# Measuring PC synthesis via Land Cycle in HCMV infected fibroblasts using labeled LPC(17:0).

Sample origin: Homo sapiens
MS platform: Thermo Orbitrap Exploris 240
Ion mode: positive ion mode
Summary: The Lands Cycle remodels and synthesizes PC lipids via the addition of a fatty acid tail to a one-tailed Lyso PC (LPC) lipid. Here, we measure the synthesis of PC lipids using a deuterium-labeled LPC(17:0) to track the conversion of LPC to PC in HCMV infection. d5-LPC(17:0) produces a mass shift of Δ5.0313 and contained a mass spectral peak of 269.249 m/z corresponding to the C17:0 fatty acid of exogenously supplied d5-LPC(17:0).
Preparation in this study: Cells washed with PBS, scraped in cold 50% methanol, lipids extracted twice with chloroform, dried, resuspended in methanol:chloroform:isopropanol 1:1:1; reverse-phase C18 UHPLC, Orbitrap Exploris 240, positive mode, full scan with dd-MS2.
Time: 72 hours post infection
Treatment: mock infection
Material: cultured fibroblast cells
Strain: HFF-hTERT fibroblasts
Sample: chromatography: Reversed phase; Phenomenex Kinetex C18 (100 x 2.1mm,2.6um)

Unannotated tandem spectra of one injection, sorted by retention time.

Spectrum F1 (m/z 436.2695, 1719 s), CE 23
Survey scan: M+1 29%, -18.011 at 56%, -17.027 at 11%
strong (>30%): 88.9781 142.9295 202.0892 282.8306 420.2182

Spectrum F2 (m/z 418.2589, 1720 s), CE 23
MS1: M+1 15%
strong (>30%): 61.0008 88.9780 220.9125 249.0458 305.0774

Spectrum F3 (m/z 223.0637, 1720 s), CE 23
strong (>30%): 223.0631
medium (5-30%): 49.8076 54.3281 55.3159 57.3701 75.4956 76.9530 91.1888 125.6704 173.3750 190.7565

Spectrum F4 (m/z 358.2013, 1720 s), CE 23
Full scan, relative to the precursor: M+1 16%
strong (>30%): 68.9785 103.1114 132.1371 202.0658 202.0893 228.9654

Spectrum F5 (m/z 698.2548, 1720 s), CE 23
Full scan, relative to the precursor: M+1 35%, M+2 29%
strong (>30%): 202.0893 228.9624 270.3382 295.1034 377.1595 428.1340 476.4713 521.1307 523.3442 530.7483 639.8634 671.3746

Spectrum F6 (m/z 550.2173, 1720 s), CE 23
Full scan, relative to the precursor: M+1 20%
strong (>30%): 61.0312 117.8757 139.9045 202.0894

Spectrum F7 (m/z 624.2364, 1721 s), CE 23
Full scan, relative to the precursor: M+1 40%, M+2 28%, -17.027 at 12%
strong (>30%): 81.9913 228.9671 361.7142 500.0299 555.6286

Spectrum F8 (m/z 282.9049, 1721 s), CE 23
strong (>30%): 116.0812 140.9042 228.9668 238.2873

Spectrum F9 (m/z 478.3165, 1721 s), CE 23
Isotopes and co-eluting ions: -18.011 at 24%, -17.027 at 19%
strong (>30%): 53.8601 54.5647 56.0032 66.3539 107.2469 138.4202 163.3753 165.3016 172.0175

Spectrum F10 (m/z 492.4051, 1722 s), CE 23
strong (>30%): 58.1398 60.3834 109.2831 125.5740 144.6496 228.9685 447.4925 451.4786

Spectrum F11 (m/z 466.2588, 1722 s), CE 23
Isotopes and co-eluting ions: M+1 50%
strong (>30%): 67.9161 104.9700 228.9644 304.8497 316.6573

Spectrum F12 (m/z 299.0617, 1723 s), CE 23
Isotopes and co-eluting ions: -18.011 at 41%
strong (>30%): 202.0778
medium (5-30%): 129.8484 146.1654

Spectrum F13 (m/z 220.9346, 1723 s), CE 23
strong (>30%): 90.9767 202.0776
medium (5-30%): 50.8956 54.9894 82.0976 166.8084

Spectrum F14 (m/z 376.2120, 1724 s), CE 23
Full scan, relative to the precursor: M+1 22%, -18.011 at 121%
strong (>30%): 202.0780 228.9665
medium (5-30%): 221.2638 310.9370

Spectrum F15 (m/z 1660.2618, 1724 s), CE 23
strong (>30%): 202.0778
medium (5-30%): 171.8166 180.8866 209.8884 228.9664 553.0889 638.2342 741.1996 1300.6356 1460.3690

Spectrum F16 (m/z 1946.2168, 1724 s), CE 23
strong (>30%): 202.0779
medium (5-30%): 198.7154 425.5913 450.2163 553.6444 794.5110 797.4866 800.9371 1001.7754

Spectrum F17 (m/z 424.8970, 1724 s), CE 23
strong (>30%): 202.0777 203.0823
medium (5-30%): 112.8754 200.8519 261.2480 378.9480 411.6806

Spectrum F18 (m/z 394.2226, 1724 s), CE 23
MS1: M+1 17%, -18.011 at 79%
strong (>30%): 202.0776
medium (5-30%): 295.7570 304.3074

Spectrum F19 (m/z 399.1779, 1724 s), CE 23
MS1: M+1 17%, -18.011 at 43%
strong (>30%): 399.1777
medium (5-30%): 202.0775
weak (<5%): 189.8128

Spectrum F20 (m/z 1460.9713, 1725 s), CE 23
strong (>30%): 202.0779
medium (5-30%): 203.0827 234.1108 485.6849 687.6270 701.4820 780.2731 804.7156 859.7245 980.9633 1308.4360

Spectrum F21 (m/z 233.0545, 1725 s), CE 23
strong (>30%): 202.0783 233.0541
medium (5-30%): 62.0068 84.9779 138.0186 140.1353 203.0820

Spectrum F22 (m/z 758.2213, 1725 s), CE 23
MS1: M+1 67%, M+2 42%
strong (>30%): 281.0510 299.0616 355.0700 359.0286 415.0363 429.0883 503.1071
medium (5-30%): 80.9479 149.0451 160.8654 167.0557 221.0845 225.0427 239.0949 295.1031 341.0174 682.7712 758.2210

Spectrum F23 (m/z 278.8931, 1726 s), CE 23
strong (>30%): 50.1595 78.5442 78.7709 95.0198 112.3728 125.6489 136.9626

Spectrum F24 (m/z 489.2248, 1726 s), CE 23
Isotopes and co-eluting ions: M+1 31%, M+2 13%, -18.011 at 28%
strong (>30%): 489.2250
medium (5-30%): 295.2162 418.9978
weak (<5%): 90.9358 132.9984 272.8432

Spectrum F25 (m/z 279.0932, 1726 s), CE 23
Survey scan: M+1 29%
strong (>30%): 279.0931
weak (<5%): 63.1249 64.4657 66.7088 74.1800 79.1458 83.5702 104.7443 116.3037 123.9749 146.2636 152.7674 269.7632

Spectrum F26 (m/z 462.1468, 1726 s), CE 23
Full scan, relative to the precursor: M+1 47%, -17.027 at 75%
strong (>30%): 202.0658 228.9661 365.3729

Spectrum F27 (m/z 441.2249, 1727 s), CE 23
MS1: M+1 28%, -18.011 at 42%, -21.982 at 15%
strong (>30%): 441.2244
weak (<5%): 58.9299 233.0210 235.9234 315.6584 399.2982 413.4437

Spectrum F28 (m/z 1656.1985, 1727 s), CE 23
strong (>30%): 176.0451 177.1453 202.0892 269.2820 337.3902 368.9846 611.6979 647.0366 1153.1172

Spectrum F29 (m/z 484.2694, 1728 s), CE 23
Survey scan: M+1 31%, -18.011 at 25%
strong (>30%): 105.9670 204.7915 214.2612 261.2151 271.0719 310.0113 319.1862 389.7179 402.6977 484.2749

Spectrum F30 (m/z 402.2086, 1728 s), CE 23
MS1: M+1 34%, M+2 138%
strong (>30%): 228.9666
medium (5-30%): 54.9239 137.1466 139.8368 157.8708

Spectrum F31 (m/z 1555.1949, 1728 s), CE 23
strong (>30%): 190.4919 202.0891 204.1630 229.1405 262.8936 341.0954 972.6306 1153.1432 1233.4886

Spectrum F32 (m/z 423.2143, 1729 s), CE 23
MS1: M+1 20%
strong (>30%): 423.2137
medium (5-30%): 78.0086 228.9672 313.9388 316.1417

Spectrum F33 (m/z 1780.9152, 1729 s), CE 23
strong (>30%): 151.3299 153.2899 171.5634 178.1700 190.2075 202.0891 228.9668 248.2858 347.0984 430.5046 447.6428 579.1564 648.7413 1058.2869

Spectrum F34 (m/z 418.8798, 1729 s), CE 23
strong (>30%): 114.1375 195.9764 202.0893 218.7918 228.9704 332.7603 368.2682 381.4178

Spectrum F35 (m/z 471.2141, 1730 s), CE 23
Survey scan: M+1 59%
strong (>30%): 177.9000 326.2519 471.2153
medium (5-30%): 57.9993

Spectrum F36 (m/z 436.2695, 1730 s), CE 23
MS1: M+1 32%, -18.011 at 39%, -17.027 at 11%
strong (>30%): 66.9375 73.9699 81.9322 89.8840 171.9127 228.9619 305.3573 323.2545

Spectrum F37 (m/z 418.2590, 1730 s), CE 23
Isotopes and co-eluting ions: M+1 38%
strong (>30%): 56.9974 68.0241 162.9686 228.9637 253.0913 262.9590 308.8780 324.7563

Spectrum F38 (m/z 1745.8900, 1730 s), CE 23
strong (>30%): 202.0892 228.9572 228.9725
medium (5-30%): 156.0136 326.5559 338.7065 448.8518 523.0323 1319.4281

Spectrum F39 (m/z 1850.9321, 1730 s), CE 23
strong (>30%): 202.0891 216.4875 228.9682 410.4932 455.9343 631.4395 848.0389 1052.6885 1136.9088 1292.0862 1775.2821

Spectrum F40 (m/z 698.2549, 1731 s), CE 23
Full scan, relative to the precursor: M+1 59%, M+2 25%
strong (>30%): 219.9538 239.0945 261.9821 583.9440

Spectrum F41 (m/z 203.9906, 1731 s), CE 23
strong (>30%): 203.9906
medium (5-30%): 86.0102 88.9783 146.8842 162.9833 202.0894

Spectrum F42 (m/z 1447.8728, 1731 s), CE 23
strong (>30%): 211.9274 226.1122 270.7684 347.2740 467.1084 479.7995 498.0831 1024.0099 1314.2893

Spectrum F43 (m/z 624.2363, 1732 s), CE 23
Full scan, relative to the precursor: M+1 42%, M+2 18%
strong (>30%): 141.9963 169.8290 183.0724 203.0701 218.1249 228.9704 301.6826 397.0364 429.1508

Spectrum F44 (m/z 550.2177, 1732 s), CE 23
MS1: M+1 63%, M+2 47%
strong (>30%): 58.9318 163.1855 202.0894 329.0212 417.9851 531.6534

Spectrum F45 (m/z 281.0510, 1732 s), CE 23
strong (>30%): 228.9674 236.8627 281.0506

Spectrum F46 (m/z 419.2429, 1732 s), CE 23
strong (>30%): 102.9687 111.0933 183.8121 228.9703

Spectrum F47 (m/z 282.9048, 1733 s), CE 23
strong (>30%): 76.9588 133.8982 140.0521 141.8473 162.1139 202.0893 209.1113

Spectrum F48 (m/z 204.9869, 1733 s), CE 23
strong (>30%): 204.9870
medium (5-30%): 80.9835 88.9783 90.1040 98.0380 173.0373 183.9526 202.0893

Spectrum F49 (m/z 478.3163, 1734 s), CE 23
strong (>30%): 71.0290 135.1378 228.9673 257.3191 327.8193 365.0679

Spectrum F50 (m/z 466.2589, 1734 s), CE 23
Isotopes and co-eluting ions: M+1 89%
strong (>30%): 59.7723 90.1575 98.7865 99.4137 99.5448 107.7767 125.3448 148.0157 148.9272 156.8067 167.2240 244.4719 270.6190

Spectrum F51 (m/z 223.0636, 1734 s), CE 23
strong (>30%): 223.0638
medium (5-30%): 87.9939 102.9533 200.8136

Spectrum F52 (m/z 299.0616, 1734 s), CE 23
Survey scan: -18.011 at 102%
strong (>30%): 69.0397 80.0938 117.0913 225.1283 226.0444 228.9661 248.9588

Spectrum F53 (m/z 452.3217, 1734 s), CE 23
strong (>30%): 61.9687 72.1013 100.0300 151.0734 228.9625

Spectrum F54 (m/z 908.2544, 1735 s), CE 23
strong (>30%): 125.9266 161.2052 202.0892 228.9636 253.0607 275.3416 281.2981 300.3435 310.0206 323.9953 339.9255 458.1927 540.4728 741.8070

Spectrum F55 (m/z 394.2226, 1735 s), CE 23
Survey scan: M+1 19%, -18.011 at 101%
strong (>30%): 52.6403 60.2728 228.9634

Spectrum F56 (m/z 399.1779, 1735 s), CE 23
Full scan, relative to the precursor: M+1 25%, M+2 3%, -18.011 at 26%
strong (>30%): 399.1775
weak (<5%): 53.6765 54.1420 63.4471 71.2356 77.6051 98.2495 114.6091 117.8525 122.3081 157.4566 238.3751

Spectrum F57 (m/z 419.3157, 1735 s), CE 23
strong (>30%): 228.9660
medium (5-30%): 72.0759 76.9506 173.9426 249.2203 395.8946

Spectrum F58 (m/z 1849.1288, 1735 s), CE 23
strong (>30%): 187.4114 202.0892 319.0278 321.9280 1001.1845

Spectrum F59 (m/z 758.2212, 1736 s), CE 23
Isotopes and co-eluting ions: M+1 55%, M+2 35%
strong (>30%): 299.0614 355.0701 359.0287 415.0364 429.0891 503.1071
medium (5-30%): 149.0448 167.0553 221.0844 223.0629 225.0427 239.0950 281.0500 295.1031 341.0177 407.7390 437.1758 539.6193 758.2215
weak (<5%): 663.4596

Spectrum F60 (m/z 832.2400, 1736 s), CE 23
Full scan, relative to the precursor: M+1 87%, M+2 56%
strong (>30%): 228.9659 299.0623 355.0695
medium (5-30%): 174.0125 202.0891 204.7578 221.0851 239.0956 281.0522 415.0361 468.7169 659.2092

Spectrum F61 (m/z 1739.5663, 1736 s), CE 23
strong (>30%): 155.3725 202.0894 822.4144 1253.5963 1297.0393

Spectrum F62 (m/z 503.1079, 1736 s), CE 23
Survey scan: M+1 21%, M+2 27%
strong (>30%): 88.9783 195.0078 202.0892 278.3105 281.0522 299.0615 415.0362
medium (5-30%): 149.0450 188.9956 341.9512

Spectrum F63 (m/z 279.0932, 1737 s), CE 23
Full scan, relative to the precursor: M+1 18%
strong (>30%): 279.0931
medium (5-30%): 160.8262 271.8128
weak (<5%): 101.0309 116.0846 222.2159
